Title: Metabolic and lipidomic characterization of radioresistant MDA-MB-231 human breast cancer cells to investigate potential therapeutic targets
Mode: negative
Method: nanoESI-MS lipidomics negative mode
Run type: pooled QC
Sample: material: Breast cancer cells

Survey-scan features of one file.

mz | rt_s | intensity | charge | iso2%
1041.5 | 93 | 2.5e3 | 1 | -
886.6 | 93 | 4.0e3 | - | -
552.2 | 93 | 3.5e3 | - | -
1012.6 | 93 | 2.6e3 | - | -
1069.6 | 93 | 2.4e3 | - | -
766.6 | 93 | 2.2e3 | - | -
612.3 | 93 | 5.5e3 | - | -
567.1 | 93 | 4.7e3 | - | -
775.6 | 93 | 4.3e3 | - | -
510.7 | 93 | 4.0e3 | - | -
549.1 | 93 | 2.8e3 | - | -
1038.6 | 93 | 2.5e3 | - | -
648.2 | 93 | 2.4e3 | - | -
808.8 | 93 | 4.7e3 | - | -
592.2 | 93 | 4.5e3 | - | -
579.7 | 93 | 2.9e3 | - | -
592.6 | 93 | 2.6e3 | - | -
836.8 | 93 | 2.3e3 | - | -
550.1 | 93 | 3.9e3 | - | -
1030.4 | 93 | 2.2e3 | - | -
607.0 | 93 | 5.3e3 | - | -
568.4 | 93 | 4.3e3 | - | -
559.6 | 93 | 3.7e3 | - | -
613.7 | 93 | 3.1e3 | - | -
750.6 | 93 | 2.8e3 | - | -
611.3 | 93 | 4.3e3 | - | -
617.1 | 93 | 3.6e3 | - | -
1068.8 | 93 | 3.0e3 | - | -
861.6 | 93 | 3.0e3 | - | -
613.3 | 93 | 3.0e3 | - | -
598.2 | 93 | 2.8e3 | - | -
538.1 | 94 | 5.7e3 | - | -
593.2 | 94 | 3.4e3 | - | -
809.2 | 94 | 3.2e3 | - | -
833.6 | 94 | 3.0e3 | - | -
1065.6 | 94 | 3.0e3 | 1 | -
722.5 | 94 | 2.3e3 | 1 | -
791.5 | 94 | 2.3e3 | - | -
599.6 | 94 | 2.3e3 | - | -
580.3 | 94 | 4.0e3 | - | -
549.9 | 94 | 3.2e3 | - | -
864.6 | 94 | 3.1e3 | - | -
616.9 | 94 | 2.9e3 | - | -
836.5 | 94 | 2.8e3 | - | -
832.4 | 94 | 2.5e3 | - | -
762.7 | 94 | 2.3e3 | - | -
560.6 | 94 | 5.5e3 | - | -
583.4 | 94 | 5.5e3 | - | -
583.6 | 94 | 4.9e3 | - | -
758.4 | 94 | 3.7e3 | - | -
837.6 | 94 | 2.8e3 | - | -
642.3 | 94 | 2.2e3 | - | -
615.4 | 94 | 3.8e3 | - | -
567.7 | 94 | 3.3e3 | - | -
625.0 | 94 | 2.5e3 | - | -
762.1 | 94 | 2.4e3 | - | -
749.5 | 94 | 2.3e3 | - | -
551.3 | 94 | 2.8e3 | - | -
512.1 | 94 | 2.6e3 | - | -
578.1 | 94 | 5.5e3 | - | -
560.1 | 94 | 4.2e3 | - | -
1038.6 | 94 | 2.3e3 | - | -
606.9 | 94 | 5.0e3 | - | -
540.2 | 94 | 3.9e3 | - | -
589.0 | 94 | 3.7e3 | - | -
577.5 | 94 | 3.5e3 | - | -
784.7 | 94 | 3.4e3 | - | -
819.4 | 94 | 3.0e3 | - | -
774.6 | 94 | 3.0e3 | - | -
835.6 | 94 | 4.6e3 | - | -
863.8 | 94 | 2.9e3 | - | -
577.0 | 94 | 2.6e3 | - | -
540.5 | 94 | 2.5e3 | - | -
812.4 | 94 | 2.5e3 | - | -
626.4 | 94 | 2.3e3 | - | -
1037.5 | 94 | 2.2e3 | - | -
595.2 | 95 | 5.2e3 | - | -
565.8 | 95 | 4.8e3 | - | -
790.4 | 95 | 4.8e3 | - | -
757.7 | 95 | 3.1e3 | - | -
806.0 | 95 | 3.1e3 | - | -
642.1 | 95 | 2.4e3 | - | -
549.6 | 95 | 2.3e3 | - | -
889.7 | 95 | 2.2e3 | - | -
596.3 | 95 | 5.5e3 | - | -
887.6 | 95 | 5.0e3 | 1 | -
861.6 | 95 | 2.9e3 | - | -
1041.4 | 95 | 2.4e3 | - | -
619.1 | 95 | 2.2e3 | - | -
720.7 | 95 | 2.2e3 | - | -
590.1 | 95 | 4.3e3 | - | -
607.1 | 95 | 3.8e3 | - | -
746.6 | 95 | 2.9e3 | - | -
1043.8 | 95 | 2.4e3 | - | -
773.5 | 95 | 2.3e3 | - | -
789.5 | 95 | 4.6e3 | - | -
592.6 | 95 | 3.2e3 | - | -
834.3 | 95 | 3.0e3 | - | -
590.9 | 95 | 2.9e3 | - | -
569.2 | 95 | 2.8e3 | - | -
792.4 | 95 | 2.6e3 | - | -
836.1 | 95 | 2.4e3 | - | -
538.6 | 95 | 5.5e3 | - | -
748.6 | 95 | 4.5e3 | - | -
818.4 | 95 | 4.3e3 | - | -
579.0 | 95 | 3.1e3 | - | -
618.1 | 95 | 3.1e3 | - | -
864.6 | 95 | 2.8e3 | - | -
624.1 | 95 | 2.8e3 | - | -
597.8 | 95 | 2.4e3 | - | -
807.5 | 95 | 5.4e3 | - | -
616.3 | 95 | 5.1e3 | - | -
759.2 | 95 | 4.3e3 | - | -
790.4 | 95 | 3.9e3 | - | -
568.1 | 95 | 5.6e3 | - | -
607.5 | 95 | 3.7e3 | - | -
806.3 | 95 | 3.0e3 | - | -
631.0 | 95 | 2.9e3 | - | -
631.7 | 95 | 2.7e3 | - | -
511.3 | 95 | 4.4e3 | 1 | -
887.7 | 95 | 4.0e3 | - | -
749.5 | 95 | 2.6e3 | - | -
716.7 | 95 | 2.2e3 | - | -
582.3 | 96 | 5.1e3 | - | -
886.5 | 96 | 4.2e3 | - | -
640.0 | 96 | 2.6e3 | - | -
804.5 | 96 | 2.8e3 | - | -
534.1 | 96 | 4.0e3 | - | -
1068.3 | 96 | 2.5e3 | - | -
581.7 | 96 | 2.4e3 | - | -
883.5 | 96 | 2.3e3 | - | -
539.4 | 96 | 5.3e3 | - | -
614.1 | 96 | 4.7e3 | - | -
583.4 | 96 | 4.7e3 | - | -
863.6 | 96 | 3.7e3 | - | -
597.1 | 96 | 3.3e3 | - | -
762.1 | 96 | 2.7e3 | - | -
883.5 | 96 | 2.4e3 | - | -
773.5 | 96 | 2.3e3 | - | -
578.4 | 96 | 4.9e3 | - | -
818.5 | 96 | 3.8e3 | - | -
718.7 | 96 | 3.4e3 | - | -
1060.7 | 96 | 2.2e3 | - | -
558.5 | 96 | 5.8e3 | - | -
886.5 | 96 | 4.2e3 | - | -
719.6 | 96 | 2.7e3 | - | -
626.2 | 96 | 2.4e3 | - | -
750.5 | 96 | 2.3e3 | - | -
610.6 | 96 | 5.5e3 | - | -
747.6 | 96 | 5.3e3 | - | -
552.1 | 96 | 3.7e3 | - | -
806.2 | 96 | 3.1e3 | - | -
775.6 | 96 | 3.1e3 | - | -
579.7 | 96 | 2.7e3 | - | -
766.6 | 96 | 2.2e3 | - | -
791.5 | 96 | 2.2e3 | - | -
589.0 | 97 | 3.3e3 | - | -
810.3 | 97 | 3.0e3 | - | -
816.6 | 97 | 2.4e3 | - | -
784.5 | 97 | 3.6e3 | - | -
559.7 | 97 | 3.3e3 | - | -
575.6 | 97 | 2.5e3 | - | -
1069.2 | 97 | 2.3e3 | - | -
557.0 | 97 | 4.7e3 | - | -
606.1 | 97 | 3.2e3 | - | -
598.1 | 97 | 3.1e3 | - | -
635.0 | 97 | 2.7e3 | - | -
580.4 | 97 | 2.7e3 | - | -
565.8 | 97 | 5.4e3 | - | -
596.3 | 97 | 5.3e3 | - | -
611.8 | 97 | 5.0e3 | - | -
615.0 | 97 | 2.9e3 | - | -
1063.7 | 97 | 2.7e3 | - | -
553.1 | 97 | 2.3e3 | - | -
804.5 | 97 | 2.2e3 | - | -
639.4 | 97 | 2.2e3 | - | -
588.0 | 97 | 4.8e3 | - | -
556.5 | 97 | 3.6e3 | - | -
550.2 | 97 | 3.6e3 | - | -
809.5 | 97 | 3.2e3 | - | -
808.7 | 97 | 3.2e3 | - | -
748.2 | 97 | 2.8e3 | - | -
626.2 | 97 | 2.7e3 | - | -
837.4 | 97 | 2.4e3 | - | -
808.1 | 97 | 5.4e3 | - | -
576.0 | 97 | 4.7e3 | - | -
784.1 | 97 | 3.4e3 | - | -
538.2 | 97 | 5.3e3 | - | -
834.9 | 97 | 2.7e3 | - | -
1062.1 | 97 | 2.6e3 | - | -
750.6 | 97 | 2.6e3 | - | -
630.5 | 97 | 2.5e3 | - | -
1039.0 | 97 | 2.3e3 | - | -
607.9 | 97 | 4.8e3 | - | -
593.3 | 97 | 3.6e3 | - | -
790.5 | 97 | 3.6e3 | - | -
552.1 | 97 | 3.0e3 | - | -
1067.0 | 97 | 2.6e3 | - | -
508.2 | 97 | 2.4e3 | - | -
885.1 | 97 | 2.3e3 | - | -
560.2 | 98 | 4.2e3 | - | -
615.6 | 98 | 3.7e3 | - | -
776.5 | 98 | 2.6e3 | - | -
777.6 | 98 | 2.4e3 | - | -
1040.5 | 98 | 2.9e3 | - | -
766.5 | 98 | 2.3e3 | - | -
583.7 | 98 | 4.7e3 | - | -
591.0 | 98 | 3.4e3 | - | -
748.7 | 98 | 3.3e3 | - | -
579.1 | 98 | 2.8e3 | - | -
592.8 | 98 | 2.6e3 | - | -
1039.6 | 98 | 2.4e3 | - | -
791.3 | 98 | 2.2e3 | - | -
630.9 | 98 | 2.9e3 | - | -
533.1 | 98 | 2.7e3 | - | -
648.1 | 98 | 2.3e3 | - | -
509.1 | 98 | 6.0e3 | - | -
809.0 | 98 | 3.6e3 | - | -
614.1 | 98 | 3.6e3 | - | -
587.9 | 98 | 4.4e3 | - | -
596.5 | 98 | 4.4e3 | - | -
540.1 | 98 | 4.0e3 | - | -
632.9 | 98 | 3.2e3 | - | -
634.9 | 98 | 2.5e3 | - | -
595.1 | 98 | 5.3e3 | - | -
807.5 | 98 | 5.2e3 | - | -
510.1 | 98 | 3.9e3 | - | -
613.3 | 98 | 3.8e3 | - | -
758.4 | 99 | 3.9e3 | - | -
632.8 | 99 | 2.9e3 | - | -
576.6 | 99 | 2.8e3 | - | -
835.6 | 99 | 3.9e3 | - | -
600.1 | 99 | 3.0e3 | - | -
509.1 | 99 | 5.5e3 | - | -
551.1 | 99 | 3.2e3 | - | -
785.1 | 99 | 5.2e3 | - | -
808.2 | 99 | 4.7e3 | - | -
836.4 | 99 | 3.6e3 | - | -
597.1 | 99 | 3.5e3 | - | -
749.5 | 99 | 2.6e3 | - | -
608.2 | 99 | 5.4e3 | - | -
558.6 | 99 | 5.1e3 | - | -
511.0 | 99 | 4.9e3 | - | -
607.1 | 99 | 4.0e3 | - | -
579.0 | 99 | 3.4e3 | - | -
551.2 | 99 | 3.3e3 | - | -
721.5 | 99 | 3.2e3 | - | -
552.4 | 99 | 2.6e3 | 1 | -
819.4 | 99 | 3.9e3 | - | -
581.7 | 99 | 3.7e3 | - | -
864.5 | 99 | 2.7e3 | - | -
888.6 | 99 | 2.7e3 | 1 | -
774.5 | 99 | 2.5e3 | - | -
805.1 | 99 | 2.5e3 | - | -
597.0 | 99 | 2.5e3 | - | -
636.0 | 99 | 2.3e3 | - | -
538.0 | 99 | 5.0e3 | - | -
582.5 | 99 | 5.0e3 | - | -
808.8 | 99 | 4.3e3 | - | -
1063.3 | 99 | 2.9e3 | - | -
1039.6 | 99 | 2.5e3 | - | -
844.4 | 99 | 2.5e3 | - | -
578.1 | 99 | 5.5e3 | 1 | -
617.0 | 99 | 3.5e3 | - | -
834.5 | 99 | 3.0e3 | - | -
831.7 | 99 | 2.9e3 | - | -
885.3 | 100 | 5.6e3 | - | -
590.1 | 100 | 5.4e3 | - | -
608.2 | 100 | 5.4e3 | - | -
538.7 | 100 | 4.2e3 | - | -
550.3 | 100 | 3.4e3 | - | -
719.5 | 100 | 3.0e3 | - | -
589.5 | 100 | 2.6e3 | - | -
637.0 | 100 | 2.4e3 | - | -
761.3 | 100 | 5.0e3 | - | -
789.5 | 100 | 5.0e3 | - | -
592.2 | 100 | 4.7e3 | - | -
508.8 | 100 | 4.6e3 | - | -
835.6 | 100 | 3.9e3 | - | -
590.3 | 100 | 3.9e3 | - | -
580.6 | 100 | 3.8e3 | - | -
623.9 | 100 | 2.2e3 | - | -
758.0 | 100 | 4.3e3 | - | -
593.3 | 100 | 3.8e3 | - | -
722.6 | 100 | 3.0e3 | - | -
864.6 | 100 | 2.7e3 | - | -
887.6 | 100 | 5.3e3 | - | -
790.3 | 100 | 4.2e3 | - | -
759.2 | 100 | 3.8e3 | - | -
569.2 | 100 | 3.1e3 | 1 | -
809.2 | 100 | 3.1e3 | - | -
783.7 | 100 | 3.1e3 | - | -
575.5 | 100 | 2.6e3 | - | -
1014.5 | 100 | 2.2e3 | - | -
559.6 | 100 | 4.2e3 | - | -
833.5 | 100 | 2.9e3 | - | -
835.0 | 100 | 2.5e3 | - | -
747.6 | 100 | 5.5e3 | - | -
614.4 | 100 | 3.4e3 | - | -
639.9 | 100 | 3.1e3 | - | -
1039.9 | 100 | 2.6e3 | - | -
818.4 | 100 | 4.5e3 | - | -
550.0 | 100 | 4.2e3 | - | -
626.2 | 100 | 3.5e3 | - | -
615.2 | 100 | 3.4e3 | - | -
764.5 | 100 | 2.3e3 | - | -
761.6 | 101 | 5.6e3 | - | -
615.8 | 101 | 5.1e3 | - | -
863.6 | 101 | 3.9e3 | - | -
599.8 | 101 | 2.9e3 | - | -
820.4 | 101 | 2.4e3 | - | -
639.6 | 101 | 2.2e3 | - | -
616.0 | 101 | 5.5e3 | - | -
886.6 | 101 | 5.3e3 | - | -
576.1 | 101 | 3.8e3 | - | -
836.5 | 101 | 3.2e3 | - | -
748.3 | 101 | 3.0e3 | 1 | -
533.2 | 101 | 2.9e3 | - | -
630.5 | 101 | 2.7e3 | - | -
1066.2 | 101 | 3.5e3 | - | -
766.4 | 101 | 2.4e3 | - | -
819.8 | 101 | 2.6e3 | - | -
539.7 | 101 | 2.2e3 | - | -
582.3 | 101 | 5.7e3 | - | -
534.5 | 101 | 5.1e3 | - | -
783.8 | 101 | 3.3e3 | - | -
634.0 | 101 | 2.6e3 | - | -
887.0 | 101 | 2.5e3 | - | -
775.5 | 101 | 2.4e3 | - | -
819.2 | 101 | 2.2e3 | - | -
807.5 | 101 | 5.4e3 | - | -
835.3 | 101 | 2.8e3 | - | -
776.5 | 101 | 2.7e3 | - | -
1069.8 | 101 | 2.3e3 | - | -
560.6 | 101 | 5.9e3 | - | -
616.3 | 101 | 5.3e3 | - | -
607.0 | 101 | 4.7e3 | - | -
861.6 | 101 | 3.5e3 | - | -
805.6 | 101 | 3.0e3 | - | -
864.0 | 101 | 2.5e3 | - | -
1062.5 | 101 | 2.2e3 | - | -
633.3 | 101 | 2.2e3 | - | -
610.0 | 101 | 5.4e3 | - | -
748.5 | 101 | 4.7e3 | - | -
558.2 | 101 | 4.6e3 | - | -
511.3 | 101 | 4.3e3 | - | -
835.5 | 101 | 4.2e3 | - | -
748.8 | 101 | 3.4e3 | - | -
810.2 | 101 | 3.2e3 | - | -
569.1 | 101 | 3.1e3 | - | -
888.6 | 101 | 2.5e3 | - | -
507.0 | 101 | 2.5e3 | - | -
641.1 | 101 | 2.3e3 | - | -
773.6 | 101 | 2.2e3 | - | -
589.8 | 102 | 3.1e3 | - | -
758.8 | 102 | 2.9e3 | - | -
632.2 | 102 | 3.4e3 | - | -
861.5 | 102 | 2.6e3 | - | -
759.2 | 102 | 4.1e3 | - | -
560.2 | 102 | 4.2e3 | - | -
816.4 | 102 | 2.2e3 | - | -
807.5 | 102 | 5.9e3 | - | -
887.6 | 102 | 5.3e3 | 1 | -
550.1 | 102 | 4.2e3 | - | -
556.7 | 102 | 3.7e3 | - | -
628.3 | 102 | 2.4e3 | - | -
604.6 | 102 | 2.3e3 | - | -
557.0 | 102 | 4.4e3 | - | -
576.1 | 102 | 4.1e3 | - | -
580.2 | 102 | 4.1e3 | - | -
623.0 | 102 | 2.3e3 | - | -
550.7 | 102 | 2.3e3 | - | -
568.1 | 102 | 5.4e3 | 1 | -
589.1 | 102 | 3.9e3 | - | -
1067.6 | 102 | 3.2e3 | - | -
538.1 | 102 | 5.2e3 | - | -
761.7 | 102 | 3.5e3 | - | -
552.1 | 102 | 3.2e3 | - | -
722.6 | 102 | 2.6e3 | - | -
634.8 | 102 | 2.6e3 | - | -
820.4 | 102 | 2.2e3 | 1 | -
549.9 | 103 | 2.8e3 | - | -
791.4 | 103 | 2.4e3 | - | -
805.4 | 103 | 3.5e3 | - | -
579.0 | 103 | 3.5e3 | - | -
1014.6 | 103 | 2.6e3 | - | -
836.7 | 103 | 2.6e3 | - | -
1085.8 | 103 | 2.5e3 | - | -
583.8 | 103 | 6.0e3 | - | -
538.6 | 103 | 5.2e3 | - | -
886.6 | 103 | 4.3e3 | - | -
551.1 | 103 | 3.8e3 | - | -
617.9 | 103 | 3.3e3 | - | -
634.3 | 103 | 2.7e3 | - | -
581.5 | 103 | 2.4e3 | - | -
830.4 | 103 | 2.4e3 | - | -
484.2 | 103 | 2.3e3 | - | -
1041.7 | 103 | 2.2e3 | - | -
693.6 | 103 | 2.2e3 | - | -
550.4 | 103 | 3.3e3 | - | -
